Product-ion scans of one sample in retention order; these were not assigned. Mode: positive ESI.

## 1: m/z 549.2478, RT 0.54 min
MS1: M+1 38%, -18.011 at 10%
# intense
549.2426
# moderate
533.2465
# faint
109.1040	476.2181	493.2493	503.2396	505.2433	519.2305	521.2466	531.2268

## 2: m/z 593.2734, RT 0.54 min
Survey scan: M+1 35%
# intense
503.2396	533.2530
# faint
461.2289	477.2552	489.2626	505.2591	534.2497	551.2566	593.2699

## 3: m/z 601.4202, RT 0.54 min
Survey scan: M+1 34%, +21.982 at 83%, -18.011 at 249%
# intense
503.2396	533.2433
# moderate
221.1538	461.2259	601.4130
# faint
477.2614	489.2595	534.2529	551.2533	583.4125

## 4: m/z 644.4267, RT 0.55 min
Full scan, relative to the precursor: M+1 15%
# intense
109.1025
# moderate
110.1073	644.4196
# faint
135.0831	149.0976	150.1031	413.2740	584.4007	623.2463	623.4006

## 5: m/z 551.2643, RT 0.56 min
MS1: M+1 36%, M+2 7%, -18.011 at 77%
# intense
551.2567
# faint
450.2107	504.2425	506.2388	507.2732	509.2501	523.2602	533.2498	534.2530	536.2361

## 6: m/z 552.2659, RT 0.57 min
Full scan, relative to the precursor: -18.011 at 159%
# intense
552.2599
# faint
109.1039	451.2099	505.2463	507.2382	508.2673	510.2493	524.2666	535.2504	537.2386

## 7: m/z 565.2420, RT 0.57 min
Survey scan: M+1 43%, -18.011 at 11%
# intense
547.2254	565.2409
# moderate
505.2179	548.2383
# faint
400.2007	523.2246	532.1955	533.2431	550.2044	552.2665

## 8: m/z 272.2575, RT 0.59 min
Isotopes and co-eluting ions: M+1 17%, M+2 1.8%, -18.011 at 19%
# intense
254.2493
# moderate
86.0633	100.0793
# faint
43.0584	57.0734	71.0890	72.0829	85.1039	118.0901	212.2386

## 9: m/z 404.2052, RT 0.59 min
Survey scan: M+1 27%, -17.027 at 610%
# intense
105.0731
# moderate
121.0681
# faint
69.0365	83.0514	85.0301	93.0720	111.0456	129.0566	147.0677

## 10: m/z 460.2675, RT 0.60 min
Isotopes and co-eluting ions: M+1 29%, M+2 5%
# intense
119.0878
# moderate
135.0831
# faint
46.0683	69.0365	74.0988	91.0550	107.0877	129.0582	147.0677	281.1365

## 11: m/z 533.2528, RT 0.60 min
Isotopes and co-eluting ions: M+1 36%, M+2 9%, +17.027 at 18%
# intense
533.2496
# faint
461.2288	477.2674	503.2394	505.2463

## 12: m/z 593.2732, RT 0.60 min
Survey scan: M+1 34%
# intense
503.2394	533.2464
# moderate
461.2318
# faint
433.2379	477.2582	489.2593	505.2590	534.2593	551.2532	593.2732

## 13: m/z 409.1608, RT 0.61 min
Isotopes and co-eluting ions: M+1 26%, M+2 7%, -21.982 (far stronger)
# intense
105.0731	121.0665	409.1562
# faint
69.0377	83.0514	93.0734	111.0456	129.0566	147.0660	267.1242

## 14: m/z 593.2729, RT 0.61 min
# intense
503.2363	533.2464
# moderate
461.2318
# faint
207.1837	477.2551	489.2531	505.2558	534.2593	550.2572	551.2532

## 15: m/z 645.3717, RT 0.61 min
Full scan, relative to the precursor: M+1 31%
# intense
259.2005
# moderate
146.1201	503.2394
# faint
86.0998	105.0716	199.1819	461.2258	533.2496

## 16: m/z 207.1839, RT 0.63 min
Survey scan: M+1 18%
# intense
61.0141	81.0479
# moderate
56.0525	82.0555
# faint
45.0373	84.0468	87.0281	95.0632	109.0790	207.1878

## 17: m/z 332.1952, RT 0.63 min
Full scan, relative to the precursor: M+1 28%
# intense
202.0859
# moderate
86.0998	160.0786
# faint
89.0613	104.0557	121.0650	132.0849	159.0952	170.0635	219.1105

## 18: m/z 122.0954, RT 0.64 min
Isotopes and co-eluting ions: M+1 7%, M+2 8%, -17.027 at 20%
# intense
79.0576
# moderate
53.0430	77.0427	106.0679	107.0732
# faint
41.0420	65.0387	81.0744	93.0612	94.0657

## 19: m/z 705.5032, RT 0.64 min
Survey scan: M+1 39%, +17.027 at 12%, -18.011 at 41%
# intense
313.2724
# faint
687.4842

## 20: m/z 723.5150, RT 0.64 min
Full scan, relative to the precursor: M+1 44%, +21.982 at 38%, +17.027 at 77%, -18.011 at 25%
# intense
313.2724

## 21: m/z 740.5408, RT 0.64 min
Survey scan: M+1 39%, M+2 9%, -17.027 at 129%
# intense
313.2724

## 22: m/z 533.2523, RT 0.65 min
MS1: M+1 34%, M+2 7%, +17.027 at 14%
# intense
533.2463
# faint
461.2288	503.2394	505.2526

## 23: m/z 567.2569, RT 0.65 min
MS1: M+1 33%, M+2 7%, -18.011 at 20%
# intense
567.2505
# moderate
549.2358
# faint
320.1722	463.2439	505.2526	507.2287	523.2600	533.2496	550.2341	552.2335

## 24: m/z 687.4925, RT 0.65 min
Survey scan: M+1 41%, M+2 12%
# intense
687.4879
# moderate
567.2539
# faint
95.0865	155.0131	211.0324	375.2236	393.2370	449.2628	523.2600	549.2424

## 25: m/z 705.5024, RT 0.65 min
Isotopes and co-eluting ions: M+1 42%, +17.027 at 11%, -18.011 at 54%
# intense
313.2724
# faint
687.4879

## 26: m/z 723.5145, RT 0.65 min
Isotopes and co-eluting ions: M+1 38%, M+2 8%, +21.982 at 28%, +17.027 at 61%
# intense
313.2724

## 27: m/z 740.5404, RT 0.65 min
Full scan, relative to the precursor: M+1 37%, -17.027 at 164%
# intense
313.2724

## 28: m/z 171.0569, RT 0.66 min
# intense
109.0791	127.0341	128.0466
# moderate
95.0647	96.0703
# faint
56.0526	72.0508	97.0798	124.0676	142.0584

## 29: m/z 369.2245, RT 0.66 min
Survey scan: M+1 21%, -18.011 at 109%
# intense
120.0822	137.0618
# moderate
277.1782
# faint
103.0562	109.1011	111.0472	121.1022	203.1783	231.1747	249.1842

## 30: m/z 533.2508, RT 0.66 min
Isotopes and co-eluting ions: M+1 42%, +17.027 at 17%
# intense
533.2469
# faint
503.2399	505.2531

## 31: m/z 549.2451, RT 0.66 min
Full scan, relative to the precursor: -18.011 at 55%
# intense
533.2469	549.2429
# faint
477.2156	503.2367	505.2499	519.2373	521.2469	531.2272

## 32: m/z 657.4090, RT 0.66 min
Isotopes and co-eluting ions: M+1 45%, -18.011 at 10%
# intense
547.2292	565.2314
# moderate
149.0977	505.2120	657.4090
# faint
109.1040	215.1434	523.2283	548.2290	639.3892

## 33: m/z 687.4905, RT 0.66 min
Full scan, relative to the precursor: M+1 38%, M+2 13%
# intense
687.4849
# faint
155.0097	211.0326	375.2267	393.2318	449.2662

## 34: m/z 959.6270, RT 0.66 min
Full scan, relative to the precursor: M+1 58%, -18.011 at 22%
# intense
237.1223	687.4812
# faint
120.0837	313.2727	959.6334

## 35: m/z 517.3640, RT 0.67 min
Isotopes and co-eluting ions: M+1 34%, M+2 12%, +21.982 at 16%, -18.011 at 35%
# intense
310.2754	387.3022
# moderate
149.0754	499.3479
# faint
78.0402	83.0899	85.0651	109.1026	132.0512	303.2315

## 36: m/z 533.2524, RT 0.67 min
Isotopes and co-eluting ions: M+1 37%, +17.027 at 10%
# intense
533.2469
# faint
503.2399	505.2531

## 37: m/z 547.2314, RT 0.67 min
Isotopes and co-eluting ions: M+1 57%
# intense
533.2437
# moderate
547.2358
# faint
503.2462	505.2120

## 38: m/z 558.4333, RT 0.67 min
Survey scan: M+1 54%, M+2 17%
# intense
558.4265
# moderate
256.2657	547.2292
# faint
89.0614	109.1011	172.0725	225.1297	237.1244	342.2036	505.2089

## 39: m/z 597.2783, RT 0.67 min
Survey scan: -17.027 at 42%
# intense
301.1381	302.1509	558.4265	579.2624
# moderate
284.1347	296.1380	300.1269	459.1974	551.2173	562.2386

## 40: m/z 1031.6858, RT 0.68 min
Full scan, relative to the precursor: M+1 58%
# intense
565.2381
# moderate
309.1847	547.2325	583.2602
# faint
400.2039	414.1660	505.2215	510.1895	550.2050	625.2514

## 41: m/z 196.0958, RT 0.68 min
# intense
45.0373	68.0522	73.0321	79.0575	91.0603	94.0656	100.0765	108.0890	109.0642	136.0811

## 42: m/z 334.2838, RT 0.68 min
# intense
191.1567	208.1840
# moderate
86.0985	95.0632	104.0556	107.0586	172.1146	209.0588	217.1325	334.2819

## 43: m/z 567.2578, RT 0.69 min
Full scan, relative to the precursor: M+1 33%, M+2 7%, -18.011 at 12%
# intense
567.2502
# moderate
549.2421
# faint
463.2376	505.2492	507.2316	523.2597	547.2383	550.2305	552.2266	565.2339

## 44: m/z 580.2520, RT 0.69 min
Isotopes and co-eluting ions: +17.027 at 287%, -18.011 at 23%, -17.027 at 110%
# intense
567.2536
# moderate
549.2454
# faint
550.2305	552.2200	563.2178	580.2461

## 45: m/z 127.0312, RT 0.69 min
# intense
42.0382	56.0556
# moderate
55.0230	57.0532	86.0125
# faint
41.0428	43.0206	44.9864	68.9874	81.0503

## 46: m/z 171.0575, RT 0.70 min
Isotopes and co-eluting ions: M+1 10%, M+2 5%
# intense
109.0789	127.0323
# moderate
95.0632	96.0701	128.0416
# faint
56.0514	68.0522	124.0674	142.0582	171.0581

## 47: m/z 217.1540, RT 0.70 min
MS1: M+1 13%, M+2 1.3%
# intense
86.0998
# moderate
44.0526
# faint
43.0565	69.0726	104.0714

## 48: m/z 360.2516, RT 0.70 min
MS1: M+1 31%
# intense
86.0998
# faint
44.0516	58.0318	67.0566	69.0750	79.0563	84.0816	91.0576	93.0706	119.0862

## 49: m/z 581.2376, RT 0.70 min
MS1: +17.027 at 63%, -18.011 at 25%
# intense
412.1545	521.2109	563.2144
# moderate
109.1068	275.1018	286.1584	295.1058	535.2274	553.2375	564.2487

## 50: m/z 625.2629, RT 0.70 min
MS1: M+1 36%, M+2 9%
# intense
547.2284	565.2372
# moderate
583.2457
# faint
400.1949	505.2176	523.2308	550.2173	607.2437	625.2575

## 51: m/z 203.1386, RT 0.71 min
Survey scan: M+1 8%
# intense
86.0998
# moderate
44.0526
# faint
41.0410	43.0575	69.0727

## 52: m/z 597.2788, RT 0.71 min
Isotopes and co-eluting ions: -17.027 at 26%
# intense
301.1474	579.2582	597.2808
# moderate
296.1400	300.1289	302.1505	445.1854	459.1967	562.2411
# faint
580.2428

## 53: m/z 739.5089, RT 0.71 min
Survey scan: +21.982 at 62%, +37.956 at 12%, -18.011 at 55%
# intense
313.2673
# moderate
302.1481	311.2634	329.2651	579.2650	597.2740
# faint
300.1387	301.1352	445.1824	562.2378

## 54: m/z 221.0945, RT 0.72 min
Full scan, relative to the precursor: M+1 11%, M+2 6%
# intense
56.0525	61.0130
# moderate
74.0625	104.0557
# faint
84.0468	85.0417	113.0372

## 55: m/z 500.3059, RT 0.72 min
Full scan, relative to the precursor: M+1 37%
# intense
86.0998	298.1700
# moderate
185.0914	270.1805
# faint
44.0535	117.0737	128.0766	145.0992	199.1837	203.1440

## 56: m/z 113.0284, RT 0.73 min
# intense
42.0409	44.0525	70.0677	85.0105	86.0085
# moderate
41.0437	43.0307	55.0262	58.0671	68.0545

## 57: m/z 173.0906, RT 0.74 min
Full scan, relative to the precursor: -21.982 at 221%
# intense
91.0562	109.0774
# moderate
72.0483	111.0470	118.0671	128.1099	129.0277	130.0353	144.0515	145.0771

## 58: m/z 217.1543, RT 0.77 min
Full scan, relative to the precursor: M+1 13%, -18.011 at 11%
# intense
86.0998
# moderate
44.0526
# faint
146.1183

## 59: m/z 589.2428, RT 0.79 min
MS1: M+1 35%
# intense
589.2372
# faint
529.2103	545.2445

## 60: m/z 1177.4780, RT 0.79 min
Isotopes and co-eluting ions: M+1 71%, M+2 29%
# intense
589.2372
# faint
590.2405

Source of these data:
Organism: Haliotis discus hannai
Mass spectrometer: ABI Sciex 5600 TripleTOF
Sample: material: hepatopancreas; method: positive ion mode, HILIC; treatment: 31 °C acute heat for 3 hours; acclimation: 30 °C for 62 days; chromatography: HILIC; Acquity UPLC BEH Amide (100 x 2.1mm, 1.7µm); heat exposure: group H exposure to 31°C for 3hours
Data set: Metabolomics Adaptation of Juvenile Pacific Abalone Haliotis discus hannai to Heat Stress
